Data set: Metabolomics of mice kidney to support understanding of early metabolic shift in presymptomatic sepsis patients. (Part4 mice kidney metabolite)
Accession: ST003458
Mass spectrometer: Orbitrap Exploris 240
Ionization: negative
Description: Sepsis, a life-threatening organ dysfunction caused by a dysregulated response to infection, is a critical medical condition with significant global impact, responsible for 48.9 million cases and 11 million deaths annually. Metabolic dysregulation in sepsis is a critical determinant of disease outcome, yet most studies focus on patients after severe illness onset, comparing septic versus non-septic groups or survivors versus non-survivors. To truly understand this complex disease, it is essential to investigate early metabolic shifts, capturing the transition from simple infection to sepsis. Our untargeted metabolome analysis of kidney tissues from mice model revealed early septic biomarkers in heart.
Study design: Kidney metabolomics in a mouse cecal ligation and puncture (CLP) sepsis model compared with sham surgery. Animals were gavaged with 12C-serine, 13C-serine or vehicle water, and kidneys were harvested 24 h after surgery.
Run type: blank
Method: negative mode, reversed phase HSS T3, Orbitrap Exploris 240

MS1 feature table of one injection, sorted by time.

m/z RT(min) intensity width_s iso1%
488.779 8.65 2.8e4 5 -
446.833 8.65 2.8e4 5 -
247.902 8.66 8.8e4 47 -
349.867 8.66 4.9e4 17 -
548.798 8.66 4.8e4 20 -
576.862 8.66 4.8e4 58 -
738.767 8.66 4.2e4 18 -
173.876 8.66 3.3e4 15 -
327.906 8.66 3.2e4 11 -
418.846 8.66 3.1e4 7 -
679.703 8.66 2.9e4 7 -
644.849 8.66 2.7e4 8 -
386.860 8.66 2.5e4 5 -
257.920 8.67 3.9e4 29 -
126.905 8.67 3.1e4 6 -
744.784 8.67 3.1e4 24 -
414.851 8.67 3.0e4 15 -
448.132 8.68 6.6e4 3 -
426.829 8.68 4.4e4 17 -
136.984 8.68 3.8e4 20 -
483.792 8.68 3.3e4 6 -
678.796 8.68 3.3e4 7 -
263.866 8.68 3.1e4 9 -
115.957 8.68 3.0e4 6 -
176.949 8.68 2.9e4 5 -
223.951 8.68 2.5e4 9 -
312.836 8.69 9.7e4 5 -
458.161 8.69 9.7e4 3 -
209.923 8.69 6.1e4 26 -
106.944 8.69 5.5e4 16 -
222.841 8.69 5.1e4 8 -
165.844 8.69 5.0e4 46 -
199.851 8.69 4.9e4 10 -
357.922 8.69 3.9e4 30 -
669.750 8.69 3.2e4 5 -
227.796 8.69 3.1e4 7 -
328.891 8.69 2.8e4 12 -
195.855 8.69 2.7e4 7 -
724.702 8.70 5.3e4 62 -
410.812 8.70 4.6e4 59 -
541.823 8.70 3.2e4 7 -
102.942 8.70 2.7e4 9 -
207.976 8.72 5.9e4 47 -
526.850 8.72 5.8e4 60 -
353.849 8.72 4.4e4 20 -
556.816 8.72 4.4e4 47 -
539.826 8.72 3.5e4 5 -
128.871 8.72 3.0e4 8 -
407.879 8.72 2.5e4 5 -
343.893 8.72 2.4e4 6 -
293.885 8.73 1.0e5 47 -
227.901 8.73 3.6e4 3 -
463.891 8.73 3.5e4 4 -
157.863 8.73 3.5e4 20 -
556.720 8.73 3.0e4 14 -
233.890 8.73 2.8e4 7 -
481.793 8.73 2.8e4 5 -
519.778 8.73 2.6e4 8 -
426.103 8.73 2.4e4 3 -
336.879 8.73 2.4e4 5 -
319.889 8.73 2.4e4 5 -
524.849 8.74 1.1e5 60 -
235.858 8.74 5.5e4 51 -
624.754 8.74 4.2e4 18 -
327.831 8.74 3.4e4 19 -
534.781 8.75 5.1e4 82 -
165.894 8.76 6.1e4 62 -
237.931 8.76 4.9e4 5 -
173.909 8.76 4.8e4 59 -
374.132 8.76 4.7e4 11 -
372.901 8.76 2.9e4 12 -
114.949 8.77 4.2e4 17 -
191.932 8.77 4.0e4 39 -
250.884 8.77 3.7e4 5 -
683.255 8.78 6.9e4 5 -
187.098 8.78 3.6e4 28 -
301.213 8.78 3.1e4 3 -
561.174 8.79 8.5e4 5 -
544.204 8.79 6.3e4 5 -
745.225 8.79 5.7e4 4 -
131.944 8.79 5.4e4 28 -
413.195 8.79 4.9e4 6 -
703.166 8.80 1.4e5 4 -
501.202 8.80 1.3e5 3 -
598.239 8.80 1.2e5 3 -
715.199 8.80 1.2e5 5 -
157.931 8.80 1.1e5 7 -
469.264 8.80 1.0e5 5 -
569.306 8.80 1.0e5 3 -
390.906 8.80 9.5e4 9 -
647.131 8.80 9.3e4 3 -
705.167 8.80 9.2e4 3 -
203.087 8.80 9.1e4 7 -
572.147 8.80 9.0e4 3 -
669.162 8.80 8.1e4 3 -
293.178 8.80 7.9e4 3 -
629.221 8.80 6.3e4 3 -
455.313 8.80 5.7e4 3 -
203.074 8.80 5.5e4 5 -
147.939 8.80 5.4e4 9 -
297.925 8.80 4.8e4 29 -
100.954 8.80 4.0e4 11 -
147.942 8.80 3.8e4 18 -
553.876 8.80 3.3e4 3 -
725.149 8.81 1.4e5 5 42
677.238 8.81 1.2e5 5 -
110.976 8.81 1.2e5 5 -
530.204 8.81 1.2e5 3 -
647.205 8.81 1.2e5 4 -
203.082 8.81 1.2e5 5 -
560.182 8.81 1.2e5 4 -
793.136 8.81 9.4e4 5 -
84.991 8.81 9.3e4 4 -
611.155 8.81 8.5e4 3 -
91.004 8.81 8.1e4 7 -
509.236 8.81 6.9e4 3 -
755.180 8.81 6.9e4 3 -
687.193 8.81 6.8e4 3 -
574.144 8.81 6.2e4 3 -
495.266 8.81 6.2e4 4 -
557.199 8.81 6.0e4 4 -
396.146 8.81 5.9e4 3 -
935.513 8.81 5.8e4 3 -
152.978 8.81 5.6e4 5 -
537.251 8.81 5.5e4 4 -
298.156 8.81 5.0e4 4 -
189.940 8.81 4.5e4 13 -
186.114 8.81 4.3e4 6 -
410.176 8.81 3.3e4 10 -
255.929 8.82 1.3e5 7 -
692.203 8.82 9.8e4 5 -
217.952 8.82 7.5e4 8 -
555.239 8.82 6.2e4 4 -
615.194 8.82 5.9e4 5 -
593.273 8.82 4.6e4 3 -
763.198 8.82 4.1e4 4 -
349.903 8.82 4.0e4 24 -
393.250 8.84 1.2e5 3 -
455.188 8.84 9.0e4 4 -
92.920 8.84 7.1e4 28 -
633.225 8.84 4.7e4 5 -
444.878 8.84 3.3e4 7 -
445.149 8.85 1.2e5 3 -
377.161 8.85 1.0e5 3 -
367.906 8.85 9.6e4 9 -
300.067 8.85 9.3e4 3 -
472.109 8.85 7.5e4 3 -
133.906 8.85 6.7e4 2 -
102.932 8.86 9.3e4 8 -
374.132 8.86 4.3e4 22 -
355.158 8.86 3.8e4 4 -
754.740 8.87 4.9e4 18 -
263.866 8.87 4.0e4 20 -
544.819 8.87 3.2e4 4 -
519.778 8.87 2.9e4 7 -
478.777 8.88 5.2e4 32 -
121.923 8.88 3.7e4 11 -
611.717 8.88 2.7e4 3 -
538.826 8.88 2.7e4 4 -
766.695 8.89 3.4e4 3 -
141.936 8.89 2.8e4 8 -
218.868 8.90 3.3e4 4 -
172.909 8.90 2.9e4 6 -
250.884 8.90 2.7e4 5 -
160.893 8.90 2.5e4 3 -
507.876 8.91 3.1e4 9 -
756.740 8.91 2.9e4 7 -
557.871 8.91 2.9e4 5 -
407.879 8.91 2.7e4 9 -
500.784 8.91 2.6e4 11 -
133.907 8.92 1.4e5 16 -
171.886 8.92 4.0e4 24 -
524.775 8.92 3.3e4 13 -
320.833 8.92 2.4e4 5 -
149.004 8.92 2.4e4 3 -
457.099 8.93 1.0e5 7 -
593.075 8.93 6.3e4 8 -
661.062 8.93 5.8e4 10 -
544.998 8.93 5.6e4 3 -
189.858 8.93 4.6e4 66 -
266.896 8.93 4.5e4 45 -
309.857 8.93 4.4e4 14 -
204.018 8.93 4.3e4 30 -
270.971 8.93 3.6e4 23 -
231.871 8.93 3.1e4 8 -
678.796 8.93 3.0e4 11 -
157.863 8.93 3.0e4 23 -
290.890 8.93 3.0e4 5 -
230.843 8.95 1.4e5 12 -
396.146 8.95 8.3e4 7 -
142.929 8.95 4.9e4 19 -
114.949 8.95 4.8e4 16 -
222.841 8.95 4.4e4 19 -
229.862 8.95 4.4e4 15 -
199.851 8.95 4.2e4 9 -
530.025 8.95 4.1e4 3 -
87.925 8.95 3.8e4 9 -
292.883 8.95 3.4e4 7 -
175.910 8.95 3.3e4 19 -
186.853 8.95 3.3e4 10 -
482.811 8.95 3.2e4 7 -
525.772 8.95 2.9e4 7 -
468.816 8.95 2.6e4 7 -
463.890 8.95 2.5e4 3 -
219.951 8.96 8.8e4 21 -
525.087 8.96 8.1e4 5 -
225.799 8.96 5.6e4 19 -
515.131 8.96 5.5e4 5 -
480.811 8.96 5.2e4 28 -
158.939 8.96 4.9e4 45 -
573.789 8.96 4.3e4 7 -
212.921 8.96 4.0e4 11 -
285.853 8.96 3.8e4 12 -
216.870 8.96 3.5e4 11 -
115.957 8.96 3.4e4 7 -
223.951 8.96 3.4e4 9 -
190.888 8.96 3.4e4 11 -
426.104 8.96 3.3e4 8 -
474.192 8.96 3.1e4 3 -
327.907 8.96 2.8e4 10 -
124.891 8.96 2.7e4 9 -
388.889 8.96 2.6e4 7 -
186.934 8.96 2.6e4 4 -
327.831 8.97 4.0e4 35 -
414.851 8.97 3.9e4 19 -
161.894 8.97 3.8e4 13 -
271.874 8.97 3.2e4 12 -
365.884 8.97 2.8e4 12 -
498.103 8.97 2.7e4 3 -
474.780 8.97 2.6e4 5 -
147.935 8.97 2.5e4 5 -
447.144 8.98 1.0e5 7 -
339.807 8.98 3.6e4 10 -
410.812 8.99 4.3e4 12 -
355.849 8.99 4.0e4 11 -
262.858 8.99 3.0e4 5 -
394.817 8.99 2.9e4 6 -
251.938 8.99 2.8e4 11 -
136.906 8.99 2.7e4 7 -
462.878 9.00 8.5e4 19 -
622.707 9.00 5.0e4 31 -
224.909 9.00 3.6e4 13 -
323.169 9.00 3.6e4 12 -
132.923 9.00 3.2e4 16 -
464.803 9.00 3.0e4 14 -
223.901 9.01 9.0e4 7 -
486.786 9.01 4.0e4 19 -
342.854 9.01 3.8e4 20 -
556.720 9.01 3.5e4 16 -
187.873 9.01 3.3e4 11 -
171.932 9.01 3.0e4 6 -
324.835 9.02 4.3e4 12 -
738.768 9.02 3.7e4 10 -
206.855 9.02 2.8e4 9 -
185.875 9.02 2.5e4 5 -
390.873 9.03 4.5e4 85 -
126.874 9.03 4.0e4 21 -
464.879 9.03 2.9e4 5 -
149.004 9.03 2.9e4 5 -
527.808 9.03 2.7e4 10 -
413.194 9.04 3.3e4 17 -
579.813 9.04 3.2e4 9 -
357.922 9.04 2.5e4 12 -
398.072 9.05 1.3e5 3 -
410.097 9.05 7.5e4 3 -
400.069 9.05 7.0e4 4 -
421.078 9.05 6.2e4 3 -
438.178 9.05 5.2e4 3 -
489.174 9.05 5.1e4 4 -
619.767 9.05 3.9e4 33 -
199.887 9.05 3.4e4 14 -
221.842 9.05 3.1e4 16 -
344.864 9.05 3.0e4 16 -
505.245 9.05 2.9e4 3 -
402.851 9.05 2.8e4 7 -
162.934 9.05 2.7e4 7 -
187.947 9.05 2.4e4 5 -
510.083 9.07 4.9e4 4 -
496.790 9.07 4.7e4 107 -
594.838 9.07 3.2e4 18 -
126.905 9.07 2.9e4 5 -
482.138 9.08 1.1e5 5 -
738.021 9.08 4.9e4 3 -
593.099 9.08 4.5e4 3 -
434.137 9.08 4.5e4 3 -
152.978 9.08 4.3e4 9 -
476.104 9.08 4.3e4 3 -
480.140 9.08 4.0e4 4 -
508.135 9.08 3.9e4 3 -
490.168 9.08 3.6e4 3 -
266.919 9.08 2.8e4 5 -
209.929 9.08 2.5e4 5 -
550.125 9.09 7.0e4 4 -
455.188 9.09 5.2e4 6 -
383.221 9.09 5.2e4 3 -
508.085 9.09 4.8e4 3 -
417.208 9.09 4.4e4 4 -
257.919 9.09 4.4e4 17 -
444.166 9.09 3.8e4 3 -
305.860 9.09 3.4e4 17 -
117.000 9.09 3.3e4 8 -
624.707 9.09 3.2e4 15 -
187.098 9.09 3.1e4 7 -
325.907 9.10 3.5e4 13 -
115.903 9.10 3.0e4 12 -
316.801 9.11 5.1e4 63 -
172.894 9.11 3.2e4 19 -
538.826 9.11 2.7e4 13 -
238.858 9.11 2.4e4 6 -
288.936 9.12 3.4e4 12 -
178.904 9.12 3.3e4 22 -
517.779 9.12 2.5e4 3 -
256.921 9.13 3.0e4 13 -
251.938 9.13 2.7e4 9 -
542.249 9.14 1.2e5 3 -
532.220 9.14 1.2e5 4 30
522.192 9.14 7.6e4 4 -
573.789 9.14 3.5e4 13 -
102.942 9.14 3.2e4 5 -
617.767 9.14 2.6e4 6 -
474.192 9.15 3.0e4 3 -
223.951 9.15 3.0e4 10 -
141.936 9.15 2.6e4 6 -
506.204 9.16 9.1e4 3 -
305.870 9.16 3.7e4 116 -
339.807 9.16 3.6e4 54 -
451.808 9.16 3.3e4 22 -
289.895 9.16 3.3e4 12 -
274.960 9.16 3.0e4 10 -
214.880 9.16 3.0e4 7 -
172.909 9.16 2.7e4 13 -
557.202 9.18 1.0e5 3 -
406.121 9.18 4.5e4 5 -
349.903 9.18 4.2e4 29 -
271.228 9.18 3.8e4 9 -
136.984 9.18 3.5e4 41 -
690.749 9.18 3.0e4 35 -
227.796 9.18 2.4e4 5 -
294.880 9.19 4.2e4 45 -
214.926 9.19 3.1e4 12 -
393.894 9.20 4.7e4 285 -
199.887 9.20 4.4e4 19 -
210.867 9.20 4.0e4 68 -
130.940 9.20 3.5e4 71 -
136.906 9.20 3.1e4 4 -
206.966 9.20 3.1e4 16 -
223.901 9.21 8.4e4 12 -
416.150 9.21 6.0e4 7 -
738.766 9.21 4.6e4 4 -
410.812 9.21 4.1e4 8 -
468.817 9.21 4.0e4 8 -
186.934 9.21 3.8e4 18 -
384.874 9.21 3.7e4 7 -
507.876 9.21 3.5e4 19 -
365.884 9.21 3.4e4 18 -
191.946 9.21 3.1e4 26 -
355.849 9.21 2.9e4 7 -
669.749 9.22 4.1e4 10 -
257.920 9.22 3.5e4 12 -
141.936 9.22 3.4e4 24 -
126.905 9.22 2.5e4 6 -
598.854 9.23 5.2e4 89 -
610.809 9.23 4.8e4 22 -
766.694 9.23 3.1e4 13 -
149.004 9.23 2.9e4 13 -
177.952 9.23 2.9e4 17 -
186.853 9.23 2.7e4 3 -
518.832 9.23 2.5e4 5 -
754.739 9.24 4.1e4 6 -
75.009 9.24 3.5e4 26 -
464.880 9.24 3.4e4 9 -
216.870 9.24 2.7e4 10 -
160.893 9.24 2.6e4 6 -
476.088 9.25 4.2e4 3 -
115.957 9.25 3.9e4 18 -
260.902 9.25 2.7e4 10 -
274.960 9.25 2.5e4 5 -
709.991 9.26 1.4e5 4 36
373.204 9.26 1.2e5 3 -
480.103 9.26 9.5e4 5 -
520.162 9.26 9.1e4 4 -
431.107 9.26 7.7e4 4 -
699.962 9.26 6.6e4 4 -
430.130 9.26 6.3e4 3 -
470.074 9.26 5.7e4 4 -
423.075 9.26 5.3e4 3 -
434.049 9.26 4.7e4 3 -
500.104 9.26 3.4e4 3 -
309.174 9.26 3.1e4 5 -
124.891 9.26 3.0e4 4 -
461.179 9.26 2.7e4 3 -
679.704 9.26 2.6e4 5 -
510.133 9.27 7.5e4 5 -
490.132 9.27 5.2e4 3 -
564.060 9.27 5.0e4 3 -
187.936 9.27 2.9e4 13 -
166.994 9.28 3.6e4 6 -
550.799 9.28 3.6e4 33 -
84.991 9.28 3.3e4 12 -
330.827 9.28 3.2e4 5 -
